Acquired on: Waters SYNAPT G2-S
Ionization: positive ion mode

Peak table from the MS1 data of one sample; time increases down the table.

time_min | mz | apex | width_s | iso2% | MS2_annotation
0.63 | 130.0860 | 9.9e3 | 12 | - |
0.63 | 110.0712 | 5.5e3 | 20 | - |
0.71 | 185.9601 | 5.1e3 | 25 | - |
0.77 | 144.1018 | 5.4e4 | 17 | - |
0.77 | 118.0862 | 2.5e4 | 17 | - |
0.77 | 365.1038 | 2.4e4 | 21 | - |
0.77 | 162.1124 | 9.0e3 | 12 | - |
0.85 | 145.0495 | 2.0e4 | 13 | - |
0.91 | 229.1541 | 6.8e3 | 25 | - |
0.99 | 236.9974 | 1.9e4 | 20 | 2 |
0.99 | 132.9870 | 4.6e3 | 20 | - |
1.05 | 215.0155 | 1.6e5 | 17 | 2 |
1.05 | 201.9552 | 3.8e4 | 20 | 2 |
1.05 | 393.9805 | 3.7e4 | 17 | - |
1.05 | 375.0509 | 9.4e3 | 20 | 7 |
1.05 | 423.0053 | 8.4e3 | 12 | - |
1.05 | 437.9700 | 7.8e3 | 17 | - |
1.05 | 415.9624 | 7.7e3 | 17 | - |
1.05 | 204.1338 | 4.8e3 | 20 | - |
1.11 | 136.0753 | 1.1e4 | 15 | - | C8H10NO+
1.11 | 123.0439 | 5.9e3 | 15 | - |
1.11 | 119.0490 | 5.9e3 | 15 | - |
1.11 | 165.0541 | 5.9e3 | 15 | - |
1.46 | 175.0472 | 6.2e3 | 15 | - |
1.46 | 136.0391 | 5.0e3 | 15 | - |
1.52 | 153.0656 | 1.0e4 | 16 | - |
1.58 | 160.0756 | 6.2e3 | 15 | - |
1.80 | 173.0779 | 4.9e3 | 13 | - |
1.94 | 120.0807 | 2.4e5 | 16 | - |
1.94 | 188.0702 | 9.2e4 | 17 | - |
1.94 | 146.0598 | 3.9e4 | 17 | - |
1.94 | 166.0858 | 1.9e4 | 29 | - |
2.06 | 568.3049 | 1.8e5 | 12 | - |
2.06 | 535.2821 | 7.2e4 | 12 | - |
2.06 | 185.1645 | 1.4e4 | 12 | - |
2.06 | 187.1071 | 1.0e4 | 25 | - |
2.21 | 546.2707 | 5.5e3 | 26 | - |
2.29 | 638.3190 | 3.3e4 | 12 | - |
2.29 | 594.3030 | 1.0e4 | 17 | - |
2.35 | 821.3649 | 6.3e4 | 12 | - |
2.35 | 133.0858 | 2.2e4 | 17 | - |
2.35 | 177.1120 | 1.7e4 | 17 | - |
2.35 | 662.3050 | 7.3e3 | 17 | - |
2.43 | 437.2339 | 1.4e6 | 12 | - |
2.50 | 227.0886 | 2.8e4 | 26 | - |
2.50 | 642.6044 | 5.5e3 | 12 | - |
2.56 | 706.6658 | 6.0e3 | 16 | - |
2.64 | 737.3694 | 1.1e4 | 12 | - |
2.64 | 565.2650 | 6.6e3 | 26 | - |
2.70 | 285.1298 | 1.9e4 | 22 | - |
2.78 | 673.2299 | 5.5e3 | 17 | - |
2.78 | 757.1334 | 5.4e3 | 13 | - |
2.78 | 673.0076 | 5.2e3 | 13 | - |
2.78 | 673.1187 | 5.0e3 | 13 | - |
2.84 | 583.2932 | 7.0e3 | 24 | - |
2.84 | 664.3528 | 4.9e3 | 21 | - |
3.12 | 626.2954 | 5.0e3 | 25 | - |
3.18 | 732.2429 | 7.6e3 | 17 | - |
3.18 | 732.1170 | 6.3e3 | 17 | - |
3.18 | 836.8480 | 5.1e3 | 12 | - |
3.26 | 836.7057 | 7.1e3 | 17 | - |
3.46 | 241.1037 | 1.8e5 | 12 | - |
3.52 | 541.2717 | 2.5e4 | 12 | - |
3.52 | 541.0217 | 2.2e4 | 12 | - |
3.74 | 195.9116 | 5.7e3 | 111 | - |
3.93 | 512.5750 | 1.2e4 | 24 | - |
4.07 | 814.4045 | 8.3e3 | 17 | - |
4.07 | 814.2617 | 6.2e3 | 24 | - |
4.07 | 190.9327 | 5.8e3 | 127 | - |
4.07 | 814.5484 | 5.6e3 | 20 | - |
4.21 | 185.1143 | 5.8e3 | 20 | - |
4.35 | 690.0365 | 1.8e5 | 15 | - |
4.35 | 690.3711 | 7.5e4 | 12 | - |
4.35 | 179.0635 | 3.4e4 | 15 | - |
4.35 | 527.2737 | 2.7e4 | 15 | - |
4.35 | 631.3264 | 1.2e4 | 25 | - |
4.41 | 215.1273 | 1.2e4 | 29 | - |
4.41 | 277.1012 | 7.8e3 | 20 | - |
4.41 | 815.3810 | 6.1e3 | 20 | - |
4.47 | 171.1013 | 8.2e3 | 25 | - |
4.47 | 140.0682 | 5.9e3 | 12 | - |
4.61 | 255.1196 | 9.2e4 | 37 | - |
4.68 | 690.6552 | 6.3e3 | 13 | - |
4.82 | 313.1606 | 1.5e4 | 23 | - |
5.02 | 190.9327 | 6.2e3 | 82 | - |
5.21 | 233.1139 | 4.8e3 | 25 | - |
5.35 | 755.3667 | 1.5e4 | 20 | - |
5.35 | 755.1150 | 8.8e3 | 12 | - |
5.49 | 113.9636 | 7.5e3 | 221 | - |
5.49 | 137.9873 | 6.6e3 | 217 | 55 |
5.62 | 195.9117 | 6.1e3 | 82 | - |
5.89 | 817.9100 | 1.6e5 | 30 | - |
5.89 | 815.4093 | 3.9e4 | 21 | - |
5.89 | 817.4093 | 3.4e4 | 16 | - |
5.89 | 713.3575 | 1.7e4 | 30 | - |
5.89 | 714.3557 | 1.4e4 | 16 | - |
5.89 | 849.4251 | 1.0e4 | 38 | - |
5.89 | 819.9115 | 9.0e3 | 25 | - |
5.89 | 728.6949 | 7.7e3 | 25 | - |
5.97 | 705.3562 | 1.3e6 | 18 | - |
